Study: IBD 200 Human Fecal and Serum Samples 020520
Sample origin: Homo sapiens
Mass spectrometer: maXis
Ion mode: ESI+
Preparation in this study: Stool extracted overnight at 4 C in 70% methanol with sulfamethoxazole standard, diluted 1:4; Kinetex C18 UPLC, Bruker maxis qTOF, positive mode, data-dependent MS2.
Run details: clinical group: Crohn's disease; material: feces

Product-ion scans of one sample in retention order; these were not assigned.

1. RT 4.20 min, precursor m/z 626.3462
80.0533 | 1; 87.0434 | 1; 89.0579 | 5; 102.0656 | 1; 124.0783 | 1; 133.0835 | 8; 144.0733 | 2; 155.0972 | 2; 166.0881 | 1; 177.1096 | 4
188.1007 | 1; 199.1219 | 1; 210.1134 | 1; 221.1360 | 2; 623.0316 | 8; 623.3420 | 3; 623.8439 | 2; 624.0363 | 2; 624.3518 | 1; 626.3484 | 100

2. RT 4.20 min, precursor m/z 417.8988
58.0403 | 8; 73.0261 | 27; 80.0531 | 15; 89.0577 | 79; 91.0209 | 6; 102.0651 | 36; 111.0689 | 10; 122.0611 | 7; 124.0786 | 20; 131.0650 | 7
133.0825 | 100; 135.0863 | 8; 144.0746 | 23; 146.0873 | 8; 152.0568 | 17; 166.0867 | 19; 177.1092 | 41; 178.1147 | 19; 221.1335 | 8; 240.1105 | 6

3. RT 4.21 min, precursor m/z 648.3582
89.0584 | 2; 133.0836 | 3; 144.0736 | 2; 166.0879 | 2; 177.1111 | 1; 188.1010 | 1; 210.1150 | 1; 645.3516 | 3; 645.8568 | 3; 646.3774 | 1
646.8577 | 1; 648.3615 | 100

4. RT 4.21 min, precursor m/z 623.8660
89.0580 | 5; 133.0830 | 11; 177.1093 | 6; 622.0285 | 100

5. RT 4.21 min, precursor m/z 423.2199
73.0272 | 10; 80.0525 | 9; 87.0418 | 10; 89.0578 | 56; 102.0660 | 17; 111.0699 | 6; 122.0617 | 6; 124.0776 | 31; 133.0833 | 94; 137.0603 | 7
144.0741 | 15; 155.0942 | 6; 166.0882 | 11; 168.1016 | 10; 177.1089 | 40; 221.1314 | 13; 262.1231 | 5; 277.0909 | 8; 349.1805 | 9; 393.2066 | 8
420.7287 | 11; 423.2209 | 100

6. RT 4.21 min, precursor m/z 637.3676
89.0578 | 55; 117.0890 | 8; 131.0687 | 9; 133.0837 | 100; 134.0859 | 6; 144.0739 | 79; 166.0871 | 70; 175.0925 | 13; 177.1096 | 62; 178.1132 | 6
188.1002 | 63; 210.1134 | 39; 221.1362 | 27; 232.1259 | 28; 254.1389 | 16; 265.1615 | 9; 276.1527 | 8; 283.1760 | 6; 309.1865 | 5; 481.2636 | 5
634.3410 | 8; 637.3706 | 7

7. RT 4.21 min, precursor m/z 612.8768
87.0435 | 14; 89.0582 | 48; 90.0608 | 5; 117.0897 | 15; 133.0835 | 99; 144.0744 | 100; 166.0871 | 56; 175.0945 | 9; 177.1093 | 77; 188.1003 | 64
210.1141 | 18; 219.1220 | 5; 221.1335 | 19; 232.1275 | 23; 243.1167 | 6; 254.1415 | 13; 265.1595 | 5; 287.1447 | 8; 309.1860 | 5; 375.1951 | 5
481.2705 | 6; 611.3145 | 11

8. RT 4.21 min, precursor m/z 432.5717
89.0579 | 78; 90.0610 | 17; 122.0632 | 10; 131.0583 | 9; 133.0833 | 100; 137.0600 | 16; 139.0471 | 8; 143.0638 | 8; 144.0742 | 64; 152.0556 | 10
161.0625 | 9; 166.0870 | 60; 174.0696 | 13; 177.1086 | 61; 188.0995 | 23; 196.0828 | 7; 199.0873 | 8; 218.0968 | 8; 221.1346 | 18; 232.1277 | 9
240.1100 | 10

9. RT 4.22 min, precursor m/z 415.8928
58.0420 | 6; 73.0265 | 13; 80.0525 | 23; 87.0423 | 13; 89.0577 | 100; 90.0608 | 6; 102.0649 | 43; 111.0727 | 5; 124.0768 | 13; 133.0833 | 63
134.0859 | 11; 137.0630 | 10; 144.0743 | 10; 155.0945 | 14; 159.0774 | 5; 166.0876 | 9; 177.1095 | 16; 196.0812 | 5; 218.0966 | 7; 221.1366 | 7
297.9128 | 5; 413.2178 | 6

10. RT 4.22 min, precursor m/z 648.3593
89.0579 | 2; 124.0772 | 1; 133.0834 | 5; 144.0756 | 1; 155.0972 | 1; 166.0878 | 2; 177.1100 | 3; 188.0995 | 1; 210.1136 | 1; 221.1342 | 1
232.1275 | 1; 645.3519 | 3; 645.8589 | 2; 646.3588 | 1; 648.3618 | 100

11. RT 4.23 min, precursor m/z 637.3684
89.0577 | 44; 131.0676 | 9; 133.0835 | 100; 134.0878 | 9; 144.0742 | 72; 166.0868 | 56; 175.0940 | 7; 177.1090 | 43; 188.1007 | 51; 210.1130 | 25
219.1195 | 4; 221.1356 | 18; 232.1254 | 14; 254.1403 | 8; 265.1639 | 7; 276.1511 | 9; 283.1705 | 5; 287.1401 | 5; 298.1657 | 6; 309.1842 | 5
637.3662 | 6

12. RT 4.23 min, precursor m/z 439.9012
73.0268 | 6; 80.0522 | 5; 89.0585 | 20; 102.0657 | 7; 124.0785 | 7; 133.0833 | 23; 144.0739 | 14; 146.0913 | 3; 166.0877 | 5; 177.1097 | 16
178.1158 | 3; 188.1006 | 4; 210.1129 | 4; 221.1370 | 4; 393.2084 | 5; 423.2157 | 4; 437.8964 | 72; 438.2317 | 43; 439.9029 | 100

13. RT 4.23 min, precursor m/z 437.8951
73.0267 | 6; 80.0521 | 9; 89.0578 | 53; 102.0661 | 19; 124.0781 | 11; 131.0661 | 4; 133.0835 | 54; 144.0747 | 19; 146.0909 | 9; 166.0889 | 4
168.1004 | 4; 177.1097 | 36; 188.1025 | 4; 221.1362 | 11; 265.1580 | 4; 349.1844 | 4; 365.1486 | 4; 391.2028 | 3; 393.2077 | 6; 437.8966 | 100

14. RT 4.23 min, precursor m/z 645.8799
80.0535 | 8; 87.0419 | 10; 89.0578 | 61; 102.0640 | 8; 117.0868 | 7; 124.0775 | 14; 133.0843 | 100; 134.0889 | 7; 144.0752 | 8; 146.0898 | 11
155.0956 | 31; 166.0884 | 10; 177.1096 | 58; 188.1007 | 16; 199.1226 | 17; 210.1118 | 8; 221.1362 | 27; 243.1491 | 8; 254.1412 | 6; 265.1613 | 11
644.0128 | 22; 645.8738 | 12

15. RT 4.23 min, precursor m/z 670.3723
89.0577 | 1; 133.0836 | 3; 144.0747 | 2; 166.0869 | 2; 177.1099 | 1; 188.1006 | 2; 210.1147 | 2; 221.1368 | 1; 232.1261 | 1; 254.1412 | 1
276.1537 | 1; 667.3646 | 3; 667.8690 | 2; 668.3782 | 1; 670.3751 | 100

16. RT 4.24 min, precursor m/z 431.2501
58.0408 | 7; 73.0271 | 38; 80.0530 | 21; 87.0425 | 7; 89.0578 | 100; 102.0659 | 37; 111.0711 | 6; 124.0776 | 25; 131.0701 | 4; 133.0838 | 98
134.0859 | 9; 137.0627 | 5; 143.0642 | 6; 144.0745 | 13; 146.0902 | 10; 155.0940 | 6; 159.1020 | 4; 166.0870 | 7; 174.0728 | 6; 177.1093 | 25
188.0987 | 6; 196.0832 | 6

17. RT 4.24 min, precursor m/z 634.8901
89.0577 | 52; 131.0671 | 9; 133.0834 | 100; 144.0745 | 65; 155.0963 | 8; 166.0873 | 76; 175.0926 | 10; 177.1097 | 57; 188.1002 | 55; 210.1152 | 32
219.1193 | 8; 221.1374 | 21; 232.1269 | 22; 239.1391 | 5; 254.1403 | 11; 265.1664 | 8; 287.1428 | 7; 309.1883 | 7; 391.1887 | 7; 435.2121 | 6
613.3370 | 7; 633.3391 | 12

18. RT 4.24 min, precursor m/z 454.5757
89.0576 | 8; 133.0840 | 9; 144.0751 | 10; 166.0875 | 5; 177.1073 | 5; 218.0937 | 6; 277.0917 | 4; 452.9056 | 100

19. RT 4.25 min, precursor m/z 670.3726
87.0421 | 1; 89.0581 | 2; 133.0836 | 4; 144.0742 | 2; 166.0873 | 2; 177.1100 | 2; 188.1006 | 2; 210.1133 | 1; 221.1402 | 1; 232.1266 | 1
667.3643 | 3; 667.8733 | 2; 668.3707 | 1; 670.3754 | 100

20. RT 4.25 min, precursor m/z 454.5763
80.0508 | 6; 89.0576 | 24; 102.0651 | 8; 133.0833 | 34; 144.0746 | 16; 166.0881 | 12; 177.1091 | 23; 188.0999 | 5; 210.1131 | 4; 221.1358 | 7
265.1660 | 4; 437.8941 | 7; 438.2315 | 7; 452.9080 | 100

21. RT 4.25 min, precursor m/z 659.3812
87.0429 | 7; 89.0581 | 53; 131.0665 | 9; 133.0829 | 100; 134.0862 | 9; 144.0747 | 71; 166.0873 | 86; 175.0920 | 9; 177.1101 | 75; 178.1124 | 9
188.1006 | 62; 199.1241 | 6; 210.1146 | 43; 221.1339 | 21; 222.1367 | 6; 232.1276 | 35; 254.1405 | 15; 265.1627 | 8; 298.1649 | 6; 613.3436 | 6
656.3526 | 9; 657.3568 | 12

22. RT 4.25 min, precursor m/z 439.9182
73.0261 | 8; 80.0536 | 21; 87.0407 | 6; 89.0574 | 57; 102.0650 | 27; 124.0773 | 15; 133.0837 | 100; 134.0859 | 9; 144.0741 | 27; 146.0912 | 12
166.0893 | 22; 168.1038 | 8; 177.1089 | 37; 188.1007 | 9; 190.1190 | 9; 221.1343 | 11; 283.1797 | 6; 305.1549 | 5; 349.1754 | 8; 393.2037 | 7
437.8936 | 27; 438.2330 | 19

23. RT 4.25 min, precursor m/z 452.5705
73.0280 | 13; 73.0642 | 7; 80.0539 | 16; 89.0579 | 87; 102.0652 | 36; 117.0863 | 6; 124.0782 | 19; 133.0840 | 100; 134.0882 | 7; 144.0740 | 42
146.0916 | 11; 155.0964 | 11; 166.0877 | 18; 177.1084 | 47; 188.0990 | 10; 221.1348 | 14; 265.1619 | 7; 349.1832 | 10; 393.2069 | 6; 437.2349 | 11

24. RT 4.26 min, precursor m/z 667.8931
87.0417 | 8; 89.0578 | 42; 102.0664 | 11; 117.0886 | 7; 124.0783 | 15; 131.0686 | 9; 133.0834 | 100; 134.0900 | 4; 144.0743 | 12; 146.0919 | 12
155.0963 | 22; 166.0881 | 5; 175.0956 | 5; 177.1095 | 61; 188.1021 | 7; 190.1153 | 5; 199.1219 | 15; 210.1138 | 8; 221.1367 | 23; 232.1281 | 5
243.1505 | 4; 265.1632 | 7

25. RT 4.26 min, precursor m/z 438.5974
73.0268 | 18; 80.0535 | 20; 87.0412 | 8; 89.0581 | 100; 102.0654 | 20; 124.0775 | 37; 133.0834 | 95; 135.0897 | 6; 137.0616 | 8; 144.0749 | 37
146.0921 | 9; 159.0963 | 6; 166.0868 | 15; 177.1098 | 58; 188.1007 | 7; 196.0851 | 6; 221.1372 | 18; 265.1625 | 6; 309.1959 | 6; 349.1848 | 8
393.2061 | 18

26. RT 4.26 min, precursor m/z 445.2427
73.0269 | 14; 80.0533 | 16; 87.0429 | 8; 89.0577 | 78; 102.0658 | 35; 124.0791 | 28; 131.0670 | 4; 133.0836 | 100; 137.0606 | 5; 144.0737 | 18
146.0915 | 6; 166.0876 | 14; 175.0908 | 5; 177.1097 | 31; 221.1360 | 9; 265.1609 | 5; 442.2539 | 5; 442.7474 | 4

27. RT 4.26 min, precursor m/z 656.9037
89.0581 | 83; 90.0616 | 9; 102.0659 | 9; 117.0890 | 7; 131.0683 | 6; 133.0835 | 100; 144.0746 | 75; 155.0949 | 5; 166.0879 | 52; 175.0926 | 8
177.1098 | 67; 188.1011 | 44; 210.1134 | 45; 221.1355 | 18; 232.1310 | 23; 254.1394 | 18; 276.1536 | 8; 283.1748 | 8; 309.1880 | 9; 310.1899 | 6
479.2525 | 7; 655.3454 | 16

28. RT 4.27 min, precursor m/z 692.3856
87.0423 | 1; 89.0578 | 3; 133.0835 | 5; 144.0740 | 2; 155.0961 | 1; 166.0881 | 3; 177.1099 | 3; 188.1021 | 2; 210.1135 | 1; 221.1356 | 1
232.1267 | 1; 254.1431 | 1; 265.1635 | 1; 681.4071 | 1; 681.8884 | 1; 689.3799 | 3; 689.8837 | 2; 690.3979 | 1; 692.3883 | 100

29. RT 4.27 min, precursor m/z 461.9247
80.0531 | 9; 89.0579 | 70; 102.0653 | 21; 124.0776 | 17; 131.0592 | 8; 133.0831 | 100; 134.0871 | 6; 137.0608 | 14; 144.0746 | 61; 155.0977 | 6
166.0876 | 42; 177.1096 | 60; 188.1005 | 36; 210.1132 | 23; 221.1345 | 24; 232.1268 | 10; 254.1393 | 8; 265.1624 | 7

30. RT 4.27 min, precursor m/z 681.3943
89.0581 | 54; 90.0624 | 6; 117.0883 | 11; 133.0832 | 100; 134.0877 | 9; 144.0742 | 84; 166.0876 | 84; 175.0936 | 16; 177.1087 | 60; 188.1006 | 63
199.1236 | 8; 210.1137 | 48; 221.1356 | 33; 232.1273 | 36; 243.1169 | 7; 254.1417 | 16; 265.1624 | 12; 276.1511 | 6; 283.1701 | 6; 309.1879 | 14
525.2817 | 6; 569.3144 | 8

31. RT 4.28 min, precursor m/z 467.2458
73.0279 | 7; 80.0522 | 6; 87.0445 | 5; 89.0581 | 38; 102.0662 | 11; 124.0788 | 13; 131.0682 | 6; 133.0833 | 47; 144.0742 | 23; 146.0925 | 7
155.0952 | 5; 166.0872 | 14; 177.1094 | 32; 188.1008 | 4; 221.1353 | 9; 331.1669 | 3; 393.2061 | 5; 437.2344 | 5; 464.2576 | 21; 464.7601 | 14
465.2654 | 3; 467.2475 | 100

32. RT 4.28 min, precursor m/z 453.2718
73.0278 | 8; 73.0630 | 7; 80.0526 | 12; 87.0426 | 7; 89.0578 | 83; 102.0654 | 31; 120.0766 | 6; 124.0784 | 43; 131.0683 | 7; 133.0827 | 100
144.0736 | 43; 146.0914 | 12; 155.0960 | 9; 166.0887 | 16; 168.1038 | 9; 177.1105 | 55; 180.1007 | 6; 188.0992 | 7; 221.1357 | 20; 349.1830 | 6
393.2021 | 6; 437.2307 | 12

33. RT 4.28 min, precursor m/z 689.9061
87.0425 | 16; 89.0580 | 48; 102.0653 | 16; 117.0881 | 4; 124.0774 | 6; 133.0840 | 100; 134.0900 | 6; 144.0718 | 4; 146.0906 | 8; 155.0966 | 23
166.0866 | 14; 175.0940 | 10; 177.1100 | 74; 188.1009 | 10; 199.1220 | 16; 210.1125 | 10; 221.1349 | 45; 232.1259 | 12; 243.1500 | 11; 254.1397 | 9
265.1633 | 7; 309.1868 | 6

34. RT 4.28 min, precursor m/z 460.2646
73.0274 | 17; 80.0535 | 20; 87.0429 | 6; 89.0582 | 69; 102.0658 | 27; 124.0782 | 27; 131.0668 | 6; 133.0835 | 100; 144.0741 | 14; 146.0915 | 11
155.0965 | 16; 166.0878 | 12; 175.0913 | 4; 177.1091 | 35; 188.0990 | 6; 221.1359 | 8; 232.1257 | 5

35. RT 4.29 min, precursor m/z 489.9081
89.0570 | 10; 133.0850 | 13; 144.0741 | 20; 160.0423 | 12; 166.0863 | 7; 177.1097 | 8; 188.1009 | 12; 193.0631 | 11; 195.0557 | 8; 233.0647 | 14
277.0943 | 22; 445.2274 | 7; 460.2340 | 10; 467.2491 | 10; 469.2534 | 100; 469.9196 | 39; 472.5753 | 11; 474.5747 | 56; 474.9049 | 25; 486.7740 | 24
487.2718 | 38; 487.7707 | 10

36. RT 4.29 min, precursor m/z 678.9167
89.0577 | 76; 117.0901 | 15; 131.0695 | 7; 133.0825 | 100; 134.0865 | 13; 144.0739 | 47; 166.0872 | 74; 175.0937 | 9; 177.1096 | 72; 188.1011 | 51
199.1217 | 6; 210.1120 | 58; 221.1356 | 17; 232.1259 | 35; 243.1179 | 8; 243.1505 | 7; 254.1404 | 21; 265.1605 | 7; 276.1519 | 8; 283.1683 | 7
331.1716 | 8; 677.3675 | 8

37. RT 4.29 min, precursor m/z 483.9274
89.0579 | 6; 133.0833 | 6; 144.0750 | 3; 166.0879 | 3; 177.1092 | 5; 221.1358 | 2; 467.2475 | 1; 481.9238 | 33; 482.2584 | 24; 483.9293 | 100

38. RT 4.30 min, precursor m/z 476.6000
73.0270 | 6; 80.0537 | 6; 87.0431 | 7; 89.0581 | 60; 102.0652 | 13; 111.0716 | 5; 117.0893 | 5; 124.0784 | 15; 133.0832 | 100; 134.0887 | 6
137.0605 | 18; 143.0652 | 5; 144.0741 | 37; 155.0960 | 6; 166.0876 | 28; 175.0905 | 6; 177.1090 | 51; 188.1008 | 20; 210.1134 | 17; 221.1343 | 14
232.1267 | 6; 254.1382 | 6

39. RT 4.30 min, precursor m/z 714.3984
87.0435 | 1; 89.0581 | 6; 117.0863 | 1; 124.0779 | 1; 133.0830 | 11; 144.0754 | 1; 146.0907 | 1; 155.0967 | 4; 166.0879 | 2; 177.1088 | 7
188.1011 | 2; 199.1228 | 2; 210.1124 | 2; 221.1360 | 3; 243.1494 | 1; 254.1407 | 1; 276.1537 | 1; 309.1860 | 1; 711.3936 | 2; 711.9064 | 2
712.4178 | 3; 714.4009 | 100

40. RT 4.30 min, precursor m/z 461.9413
73.0274 | 22; 80.0521 | 26; 87.0440 | 9; 89.0584 | 79; 102.0649 | 42; 111.0718 | 7; 117.0891 | 8; 124.0778 | 44; 131.0670 | 5; 133.0839 | 100
134.0872 | 6; 144.0748 | 12; 146.0908 | 21; 155.0971 | 10; 166.0903 | 6; 177.1084 | 32; 188.0999 | 6; 210.1143 | 7; 221.1351 | 10

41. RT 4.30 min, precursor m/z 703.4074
89.0576 | 38; 117.0899 | 16; 131.0677 | 9; 133.0840 | 100; 134.0879 | 17; 144.0753 | 59; 166.0876 | 57; 175.0926 | 19; 177.1093 | 61; 188.0999 | 69
210.1135 | 54; 221.1342 | 31; 232.1260 | 23; 254.1400 | 16; 276.1534 | 17; 283.1757 | 10; 287.1479 | 10; 309.1891 | 10; 644.0058 | 33; 700.3652 | 10
701.4035 | 11; 703.4064 | 13

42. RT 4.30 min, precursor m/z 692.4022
80.0525 | 4; 87.0426 | 8; 89.0580 | 47; 102.0638 | 9; 117.0874 | 5; 124.0806 | 10; 133.0834 | 100; 134.0870 | 9; 146.0930 | 7; 155.0965 | 13
164.1001 | 4; 166.0858 | 5; 175.0954 | 6; 177.1091 | 44; 188.0996 | 5; 199.1212 | 8; 221.1348 | 15; 265.1601 | 7; 309.1870 | 4; 353.2169 | 5

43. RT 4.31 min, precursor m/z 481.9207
73.0278 | 9; 80.0531 | 12; 87.0439 | 5; 89.0581 | 69; 102.0657 | 32; 124.0782 | 21; 131.0670 | 5; 133.0835 | 100; 144.0744 | 30; 146.0910 | 11
155.0964 | 8; 166.0871 | 25; 168.1035 | 7; 177.1098 | 47; 188.1017 | 15; 210.1147 | 6; 221.1350 | 12; 349.1820 | 7; 393.2095 | 8; 437.2345 | 8
481.9227 | 72

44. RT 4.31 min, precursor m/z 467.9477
73.0279 | 11; 73.0643 | 5; 80.0528 | 12; 89.0586 | 69; 102.0639 | 19; 124.0786 | 30; 131.0700 | 6; 133.0833 | 100; 134.0870 | 5; 144.0751 | 24
146.0910 | 8; 155.1008 | 6; 166.0876 | 17; 168.1034 | 8; 177.1093 | 37; 178.1127 | 10; 188.1029 | 11; 190.1156 | 4; 221.1369 | 23; 349.1801 | 13
393.2062 | 12; 437.2321 | 6

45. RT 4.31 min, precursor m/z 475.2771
73.0276 | 15; 80.0526 | 17; 87.0422 | 10; 89.0579 | 64; 102.0655 | 40; 111.0699 | 7; 117.0896 | 6; 124.0784 | 27; 131.0682 | 5; 133.0835 | 100
134.0864 | 6; 144.0742 | 17; 146.0915 | 10; 155.0965 | 12; 166.0873 | 17; 177.1095 | 39; 188.0999 | 10; 210.1124 | 6; 221.1348 | 8

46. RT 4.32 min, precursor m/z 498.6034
80.0535 | 1; 89.0577 | 9; 102.0655 | 2; 124.0778 | 3; 133.0833 | 12; 144.0744 | 5; 146.0913 | 1; 166.0867 | 2; 177.1096 | 7; 188.1013 | 2
221.1346 | 2; 437.2353 | 1; 496.5990 | 33; 496.9329 | 23; 498.6046 | 100

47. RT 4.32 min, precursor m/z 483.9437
73.0269 | 6; 80.0527 | 12; 87.0425 | 9; 89.0580 | 80; 102.0660 | 27; 124.0779 | 35; 133.0834 | 100; 134.0867 | 6; 144.0745 | 40; 146.0901 | 11
155.0959 | 12; 166.0866 | 18; 168.1030 | 5; 177.1099 | 50; 188.0996 | 12; 221.1353 | 22; 305.1535 | 5; 349.1807 | 8; 393.2092 | 9; 481.2601 | 13
481.9224 | 32; 482.2563 | 24

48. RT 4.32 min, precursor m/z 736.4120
89.0582 | 7; 124.0781 | 3; 133.0832 | 16; 144.0726 | 2; 166.0864 | 2; 175.0947 | 2; 177.1097 | 10; 188.0999 | 2; 199.1227 | 3; 210.1134 | 3
221.1355 | 4; 232.1263 | 3; 243.1502 | 1; 265.1630 | 3; 276.1529 | 1; 309.1884 | 1; 644.0103 | 3; 725.9208 | 1; 733.4130 | 2; 733.9299 | 4
734.4280 | 4; 736.4142 | 100

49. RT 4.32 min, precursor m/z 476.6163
73.0266 | 11; 80.0532 | 20; 87.0429 | 6; 89.0583 | 65; 102.0652 | 41; 117.0888 | 4; 124.0785 | 35; 131.0674 | 5; 133.0835 | 100; 134.0875 | 10
144.0749 | 13; 146.0914 | 13; 155.0959 | 11; 166.0869 | 10; 177.1087 | 40; 210.1134 | 8; 221.1347 | 8

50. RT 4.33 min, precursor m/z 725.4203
87.0431 | 7; 89.0579 | 76; 117.0870 | 12; 133.0832 | 100; 144.0734 | 39; 166.0876 | 78; 175.0919 | 13; 177.1089 | 89; 188.1008 | 61; 210.1121 | 59
221.1352 | 21; 232.1257 | 35; 254.1409 | 26; 265.1616 | 7; 276.1497 | 15; 298.1645 | 13; 309.1885 | 8; 320.6814 | 8; 327.1962 | 8; 347.1632 | 8
353.2133 | 9; 725.4186 | 18

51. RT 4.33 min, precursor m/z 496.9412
73.0274 | 8; 80.0532 | 10; 87.0433 | 9; 89.0579 | 66; 102.0655 | 35; 124.0780 | 22; 131.0684 | 7; 133.0834 | 100; 144.0742 | 44; 146.0910 | 13
155.0970 | 11; 166.0871 | 32; 168.1031 | 7; 177.1098 | 56; 178.1147 | 7; 188.1001 | 11; 210.1121 | 9; 221.1359 | 21; 349.1801 | 6; 393.2059 | 10
437.2367 | 7; 481.2605 | 7

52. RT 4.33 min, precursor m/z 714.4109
87.0419 | 11; 89.0590 | 40; 102.0631 | 9; 117.0877 | 9; 124.0783 | 10; 133.0838 | 95; 134.0876 | 10; 146.0925 | 10; 155.0952 | 22; 164.1013 | 8
168.1027 | 6; 175.0943 | 6; 177.1093 | 67; 188.1008 | 6; 199.1213 | 14; 210.1133 | 5; 221.1362 | 29; 243.1490 | 8; 310.1930 | 4; 441.2757 | 5
459.2767 | 5; 714.4019 | 100

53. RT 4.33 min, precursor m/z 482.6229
73.0272 | 10; 80.0529 | 13; 89.0581 | 57; 102.0656 | 26; 117.0906 | 8; 124.0783 | 24; 131.0678 | 4; 133.0836 | 100; 134.0867 | 7; 144.0739 | 42
146.0904 | 16; 155.0961 | 5; 166.0863 | 15; 177.1083 | 46; 188.1012 | 8; 199.1218 | 5; 210.1140 | 7; 221.1430 | 5; 349.1828 | 8; 393.2092 | 7
437.2254 | 5

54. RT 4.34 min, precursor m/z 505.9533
73.0266 | 9; 80.0532 | 13; 87.0424 | 8; 89.0580 | 74; 102.0651 | 25; 111.0711 | 5; 124.0784 | 30; 131.0672 | 6; 133.0834 | 100; 137.0599 | 5
144.0741 | 32; 146.0914 | 10; 155.0959 | 13; 166.0870 | 26; 175.0931 | 4; 177.1097 | 48; 178.1134 | 6; 188.0997 | 18; 210.1141 | 9; 221.1359 | 12
232.1256 | 8; 254.1381 | 4

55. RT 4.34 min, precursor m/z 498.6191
73.0272 | 11; 80.0522 | 9; 87.0425 | 6; 89.0580 | 62; 102.0657 | 22; 124.0781 | 22; 133.0833 | 100; 134.0859 | 7; 144.0742 | 28; 146.0915 | 15
166.0870 | 22; 168.1031 | 10; 177.1087 | 42; 188.1004 | 11; 210.1123 | 8; 221.1351 | 11; 265.1614 | 6; 393.2101 | 6; 437.2315 | 6; 481.2596 | 5
496.6004 | 27; 496.9334 | 27

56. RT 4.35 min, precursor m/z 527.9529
89.0584 | 1; 133.0830 | 2; 144.0741 | 2; 166.0877 | 1; 177.1092 | 1; 188.1003 | 1; 525.9500 | 20; 526.2855 | 14; 527.9558 | 100

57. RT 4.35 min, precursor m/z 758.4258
87.0416 | 3; 89.0582 | 12; 117.0887 | 3; 131.0675 | 6; 133.0833 | 24; 134.0867 | 3; 144.0778 | 3; 146.0930 | 4; 155.0952 | 8; 166.0855 | 4
168.1039 | 5; 175.0945 | 3; 177.1092 | 19; 199.1233 | 5; 219.1235 | 3; 221.1363 | 9; 232.1263 | 3; 243.1505 | 6; 265.1631 | 4; 755.9459 | 6
756.4545 | 3; 758.4277 | 100

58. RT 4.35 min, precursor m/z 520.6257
89.0580 | 68; 133.0836 | 98; 137.0599 | 13; 144.0740 | 100; 166.0870 | 81; 175.0878 | 7; 177.1096 | 65; 188.1005 | 56; 199.0909 | 7; 210.1135 | 41
221.1362 | 27; 232.1272 | 30; 254.1397 | 21; 265.1618 | 8; 283.1731 | 7; 375.1993 | 7; 498.6050 | 7; 498.9391 | 9

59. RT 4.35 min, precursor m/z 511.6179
73.0268 | 9; 80.0533 | 12; 87.0426 | 7; 89.0579 | 71; 102.0658 | 26; 124.0780 | 24; 131.0694 | 6; 133.0830 | 100; 134.0867 | 6; 144.0744 | 43
146.0913 | 15; 155.0957 | 6; 166.0872 | 29; 177.1096 | 54; 188.1007 | 12; 210.1145 | 7; 221.1353 | 18; 349.1827 | 6; 393.2068 | 7; 437.2318 | 7
481.2586 | 7; 508.7816 | 5

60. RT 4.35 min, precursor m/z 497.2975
80.0522 | 10; 87.0421 | 9; 89.0581 | 56; 102.0654 | 16; 124.0786 | 30; 131.0682 | 8; 133.0835 | 100; 134.0845 | 7; 144.0741 | 38; 146.0917 | 16
166.0893 | 23; 168.1039 | 9; 177.1098 | 46; 188.0997 | 19; 210.1149 | 8; 221.1336 | 15; 305.1561 | 8; 349.1822 | 7; 393.2100 | 11; 435.2180 | 6
437.2330 | 9; 481.2621 | 9

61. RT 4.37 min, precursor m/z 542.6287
89.0578 | 1; 133.0834 | 2; 144.0738 | 2; 166.0868 | 1; 177.1096 | 1; 188.0995 | 1; 210.1128 | 1; 540.6257 | 19; 540.9594 | 13; 542.6313 | 100

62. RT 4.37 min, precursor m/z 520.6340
73.0275 | 8; 80.0530 | 14; 87.0425 | 11; 89.0579 | 60; 102.0657 | 34; 111.0706 | 5; 124.0780 | 33; 131.0675 | 5; 133.0833 | 100; 134.0868 | 7
144.0745 | 17; 146.0907 | 13; 155.0972 | 14; 166.0872 | 17; 168.1046 | 6; 175.0910 | 5; 177.1098 | 47; 188.1001 | 10; 210.1140 | 7; 221.1342 | 11
232.1256 | 4

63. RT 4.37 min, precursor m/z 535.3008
89.0578 | 79; 102.0653 | 10; 124.0780 | 13; 133.0834 | 100; 134.0883 | 8; 137.0609 | 11; 144.0743 | 87; 146.0908 | 7; 155.0969 | 7; 166.0876 | 76
175.0892 | 8; 177.1096 | 68; 188.1008 | 63; 210.1133 | 31; 221.1352 | 21; 232.1266 | 28; 254.1396 | 22; 513.2807 | 9
